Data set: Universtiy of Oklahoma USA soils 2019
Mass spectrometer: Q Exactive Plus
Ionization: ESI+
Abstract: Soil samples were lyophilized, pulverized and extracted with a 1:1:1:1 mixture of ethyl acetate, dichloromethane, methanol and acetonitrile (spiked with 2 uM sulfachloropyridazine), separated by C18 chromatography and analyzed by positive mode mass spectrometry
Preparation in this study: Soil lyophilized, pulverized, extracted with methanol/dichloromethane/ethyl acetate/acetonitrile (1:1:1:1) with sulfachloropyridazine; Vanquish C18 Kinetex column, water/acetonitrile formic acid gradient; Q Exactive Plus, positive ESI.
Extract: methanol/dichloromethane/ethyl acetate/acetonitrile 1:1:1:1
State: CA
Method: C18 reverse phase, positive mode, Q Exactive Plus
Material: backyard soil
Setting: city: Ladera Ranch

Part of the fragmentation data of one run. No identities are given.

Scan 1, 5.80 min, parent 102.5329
88.0236|26.6%
79.0183|43.9%
70.0130|10.6%
56.9655|100.0%

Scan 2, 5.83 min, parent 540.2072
302.1106|100.0%
261.0841|70.6%
240.1743|9.9%
157.1007|7.2%
148.0366|19.8%
136.0366|14.1%

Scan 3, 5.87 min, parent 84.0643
56.0502|100.0%

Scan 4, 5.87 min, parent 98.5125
70.0657|4.3%
56.9655|100.0%

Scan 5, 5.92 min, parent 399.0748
399.0743|100.0%
371.0794|19.7%
267.0533|12.6%
220.0278|14.2%
215.0223|21.5%
197.0119|84.7%
179.0012|16.8%
149.0595|58.8%
105.0337|67.9%
56.9655|20.3%

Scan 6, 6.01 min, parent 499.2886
499.2892|71.8%
453.2460|8.8%
249.1933|100.0%
148.0369|10.7%
59.0498|6.5%

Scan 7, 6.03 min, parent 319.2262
301.2154|53.7%
273.2205|100.0%
255.2107|65.0%
201.1638|53.6%
147.1167|39.5%
121.1012|54.0%
119.0857|40.7%
95.0859|49.8%
93.0703|52.4%
81.0703|46.8%

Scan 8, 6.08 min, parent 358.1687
358.1688|25.8%
353.1623|20.5%
337.6552|9.2%
335.1524|100.0%
326.1465|15.7%
317.1412|21.8%
291.1258|4.1%
281.1412|4.9%
263.1314|6.3%
56.9655|9.3%

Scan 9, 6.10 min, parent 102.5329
88.0236|18.2%
79.0183|41.0%
70.0132|8.6%
56.9655|100.0%

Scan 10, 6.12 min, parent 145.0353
145.0351|23.6%
122.0193|100.0%
121.9662|12.9%
97.0079|12.9%
78.9975|6.3%
62.9297|6.4%

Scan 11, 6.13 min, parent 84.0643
56.0502|100.0%

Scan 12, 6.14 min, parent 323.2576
323.2560|59.2%
305.2465|48.0%
291.1010|71.2%
277.2523|100.0%
161.0597|49.4%
149.1322|76.8%
135.1167|74.7%
95.0858|77.9%
81.0703|74.3%
69.0705|84.6%

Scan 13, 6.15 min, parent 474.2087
451.1932|5.6%
428.1767|36.7%
423.1730|12.7%
410.1652|13.1%
405.1610|100.0%
387.1504|29.6%
351.1300|6.2%
277.0049|24.3%
258.9951|12.3%

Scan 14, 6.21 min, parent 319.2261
319.2236|66.5%
301.2155|19.1%
273.2204|23.2%
221.1532|100.0%
175.1478|77.0%
133.1011|22.1%
121.1012|17.2%
119.0855|31.7%
95.0858|18.6%
81.0702|17.0%

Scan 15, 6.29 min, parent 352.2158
352.2159|28.2%
347.2098|6.5%
334.2055|8.7%
329.1991|74.8%
311.1885|100.0%
293.1779|20.5%
56.9655|29.2%

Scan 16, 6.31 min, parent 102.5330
88.0236|19.0%
79.0183|38.6%
70.0128|10.4%
56.9655|100.0%

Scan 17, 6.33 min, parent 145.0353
145.0351|22.3%
122.0193|100.0%
121.9661|18.0%
97.0079|13.0%
78.9975|6.3%
62.9297|8.5%

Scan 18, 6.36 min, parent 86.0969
86.0969|100.0%
69.0704|31.7%
69.0341|20.7%
58.9898|2.6%
58.0657|10.6%

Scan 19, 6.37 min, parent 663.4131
663.4147|30.0%
392.2090|29.9%
369.1938|75.2%
351.1833|100.0%
348.2183|14.5%
333.1753|13.5%
325.2043|62.1%
307.1930|27.5%
57.0342|12.2%
56.9654|30.8%

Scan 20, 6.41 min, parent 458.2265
458.2251|93.7%
412.1828|22.2%
208.1306|100.0%
148.0368|56.9%
81.0704|6.0%

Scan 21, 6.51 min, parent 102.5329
88.0235|17.3%
79.0184|45.6%
70.0131|9.4%
56.9655|100.0%

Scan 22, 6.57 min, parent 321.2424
321.2381|100.0%
303.2316|29.8%
257.2257|38.1%
201.1631|31.0%
193.1224|41.4%
147.1168|49.2%
133.1013|27.5%
109.1012|30.0%
95.0858|34.4%
81.0704|54.0%

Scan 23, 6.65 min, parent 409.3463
409.3500|91.5%
205.1583|79.4%
203.1793|64.6%
177.1633|50.8%
133.1010|38.9%
121.1012|58.3%
119.0855|45.2%
109.1013|44.1%
107.0857|100.0%
95.0858|90.4%

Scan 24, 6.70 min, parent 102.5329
88.0236|18.2%
79.0183|41.9%
70.0131|12.7%
56.9654|100.0%

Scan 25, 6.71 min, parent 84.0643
70.9423|12.7%
56.0502|100.0%

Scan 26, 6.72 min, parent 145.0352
145.0351|28.7%
122.0193|100.0%
121.9662|37.3%
104.0089|4.9%
103.9555|5.7%
97.0078|12.5%
78.9974|6.6%
62.9297|15.1%

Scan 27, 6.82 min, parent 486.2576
486.2529|77.7%
440.2126|9.8%
236.1616|100.0%
148.0367|41.4%
91.0541|7.9%

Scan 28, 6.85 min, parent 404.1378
381.1208|43.6%
363.1106|76.6%
302.0692|24.6%
297.0639|100.0%
279.0534|53.4%
271.0847|33.4%
253.0741|92.2%
197.0120|50.9%
149.0483|38.3%
56.9654|81.0%

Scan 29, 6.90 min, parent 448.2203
448.2194|22.7%
198.1252|26.3%
148.0367|100.0%

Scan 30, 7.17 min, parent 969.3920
969.3878|97.7%
539.2082|8.7%
453.1732|16.3%
367.1354|50.3%
281.0990|100.0%
195.0626|57.7%
